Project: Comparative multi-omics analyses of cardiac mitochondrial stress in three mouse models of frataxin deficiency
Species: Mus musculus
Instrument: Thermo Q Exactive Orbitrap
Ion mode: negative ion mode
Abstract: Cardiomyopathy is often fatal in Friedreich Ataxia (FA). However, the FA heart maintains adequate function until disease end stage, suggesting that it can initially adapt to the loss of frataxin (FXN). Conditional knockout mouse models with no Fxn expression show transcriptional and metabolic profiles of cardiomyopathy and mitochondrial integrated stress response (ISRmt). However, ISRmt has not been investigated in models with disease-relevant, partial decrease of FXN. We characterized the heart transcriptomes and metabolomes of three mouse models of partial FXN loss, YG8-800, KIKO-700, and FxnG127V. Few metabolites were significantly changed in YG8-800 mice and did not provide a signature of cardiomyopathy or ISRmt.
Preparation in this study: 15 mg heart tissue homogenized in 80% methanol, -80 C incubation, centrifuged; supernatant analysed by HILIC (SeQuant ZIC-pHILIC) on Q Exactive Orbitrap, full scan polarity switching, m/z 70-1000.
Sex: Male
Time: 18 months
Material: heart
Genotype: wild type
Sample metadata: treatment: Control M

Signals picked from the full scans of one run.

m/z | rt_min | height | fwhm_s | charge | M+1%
135.056 | 11.36 | 1.9e4 | 16 | - | -
651.108 | 11.36 | 1.9e4 | 7 | - | -
206.046 | 11.36 | 1.9e4 | 13 | - | -
631.177 | 11.38 | 1.4e5 | 10 | 1 | 23
491.076 | 11.38 | 3.9e4 | 8 | - | -
278.034 | 11.38 | 3.6e4 | 15 | - | -
150.042 | 11.38 | 2.9e4 | 52 | - | -
172.098 | 11.38 | 2.7e4 | 69 | - | -
649.193 | 11.38 | 2.7e4 | 7 | - | -
236.077 | 11.38 | 2.7e4 | 10 | - | -
657.123 | 11.38 | 2.0e4 | 7 | - | -
97.029 | 11.38 | 1.9e4 | 21 | - | -
116.043 | 11.38 | 1.9e4 | 16 | - | -
356.059 | 11.40 | 1.1e5 | 17 | - | -
128.031 | 11.40 | 5.6e4 | 26 | - | -
87.045 | 11.40 | 5.2e4 | 22 | - | -
177.019 | 11.40 | 5.0e4 | 52 | - | -
321.087 | 11.40 | 4.5e4 | 18 | - | -
174.017 | 11.40 | 3.7e4 | 11 | - | -
449.107 | 11.40 | 3.7e4 | 6 | - | -
404.054 | 11.40 | 3.1e4 | 18 | - | -
148.040 | 11.40 | 3.1e4 | 34 | - | -
503.112 | 11.40 | 3.0e4 | 6 | - | -
184.038 | 11.40 | 2.6e4 | 11 | - | -
109.000 | 11.40 | 2.0e4 | 21 | - | -
115.022 | 11.40 | 2.0e4 | 7 | - | -
106.041 | 11.40 | 1.8e4 | 7 | - | -
488.162 | 11.42 | 8.1e4 | 8 | - | -
493.108 | 11.42 | 7.8e4 | 14 | - | -
475.111 | 11.42 | 7.7e4 | 10 | - | -
268.086 | 11.42 | 7.5e4 | 12 | - | -
281.027 | 11.42 | 7.1e4 | 13 | - | -
138.031 | 11.42 | 6.2e4 | 375 | - | -
497.093 | 11.42 | 5.4e4 | 10 | - | -
267.065 | 11.42 | 4.9e4 | 17 | - | -
169.062 | 11.42 | 3.7e4 | 49 | - | -
177.030 | 11.42 | 3.6e4 | 118 | - | -
192.030 | 11.42 | 2.7e4 | 33 | - | -
83.014 | 11.42 | 2.5e4 | 42 | - | -
133.041 | 11.42 | 2.4e4 | 28 | - | -
453.136 | 11.44 | 9.4e4 | 11 | - | -
123.902 | 11.44 | 8.7e4 | 105 | - | -
413.080 | 11.44 | 7.0e4 | 12 | - | -
193.035 | 11.44 | 6.4e4 | 18 | - | -
329.112 | 11.44 | 6.3e4 | 14 | - | -
493.128 | 11.44 | 2.7e4 | 8 | - | -
125.046 | 11.44 | 2.6e4 | 17 | - | -
611.161 | 11.44 | 2.5e4 | 8 | - | -
424.033 | 11.44 | 2.3e4 | 8 | - | -
145.618 | 11.46 | 3.8e4 | 10 | - | -
89.007 | 11.46 | 3.4e4 | 89 | - | -
172.061 | 11.46 | 3.2e4 | 74 | - | -
195.041 | 11.46 | 3.0e4 | 18 | - | -
207.008 | 11.46 | 2.6e4 | 16 | - | -
127.076 | 11.46 | 2.4e4 | 24 | - | -
146.001 | 11.48 | 1.1e5 | 10 | - | -
146.057 | 11.48 | 1.1e5 | 12 | - | -
343.091 | 11.48 | 4.6e4 | 12 | - | -
165.067 | 11.48 | 3.8e4 | 390 | - | -
181.025 | 11.48 | 3.2e4 | 29 | - | -
139.999 | 11.48 | 2.8e4 | 83 | - | -
211.001 | 11.48 | 2.5e4 | 11 | - | -
151.011 | 11.48 | 1.5e4 | 12 | - | -
228.049 | 11.50 | 1.5e5 | 17 | - | -
183.970 | 11.50 | 1.1e5 | 17 | - | -
244.014 | 11.50 | 9.7e4 | 16 | - | -
114.936 | 11.50 | 9.3e4 | 239 | - | -
152.002 | 11.50 | 7.9e4 | 12 | - | -
266.005 | 11.50 | 5.4e4 | 11 | - | -
293.042 | 11.50 | 5.3e4 | 11 | - | -
228.036 | 11.50 | 5.2e4 | 17 | - | -
357.133 | 11.50 | 3.3e4 | 10 | - | -
293.099 | 11.52 | 1.5e5 | 12 | - | -
682.126 | 11.52 | 1.3e5 | 15 | 1 | 23
244.022 | 11.52 | 1.2e5 | 11 | - | -
161.035 | 11.52 | 9.2e4 | 425 | - | -
317.057 | 11.52 | 8.7e4 | 12 | - | -
515.090 | 11.52 | 7.3e4 | 14 | - | -
115.076 | 11.52 | 6.2e4 | 417 | - | -
478.099 | 11.52 | 4.5e4 | 13 | - | -
331.055 | 11.52 | 4.2e4 | 10 | - | -
423.029 | 11.52 | 4.1e4 | 22 | - | -
197.056 | 11.52 | 3.6e4 | 25 | - | -
118.041 | 11.52 | 3.5e4 | 90 | - | -
99.045 | 11.52 | 3.4e4 | 49 | - | -
302.099 | 11.52 | 3.1e4 | 13 | - | -
227.960 | 11.52 | 2.8e4 | 10 | - | -
198.024 | 11.52 | 2.7e4 | 6 | - | -
137.940 | 11.52 | 2.7e4 | 10 | - | -
280.103 | 11.52 | 2.6e4 | 8 | - | -
160.040 | 11.52 | 2.5e4 | 32 | - | -
455.095 | 11.54 | 9.3e4 | 7 | - | -
201.981 | 11.54 | 9.0e4 | 15 | - | -
233.154 | 11.54 | 5.4e4 | 333 | - | -
353.027 | 11.54 | 5.1e4 | 12 | - | -
204.030 | 11.54 | 3.9e4 | 7 | - | -
101.035 | 11.54 | 3.7e4 | 117 | - | -
204.004 | 11.54 | 3.7e4 | 18 | - | -
464.110 | 11.54 | 3.6e4 | 8 | - | -
185.056 | 11.54 | 3.4e4 | 18 | - | -
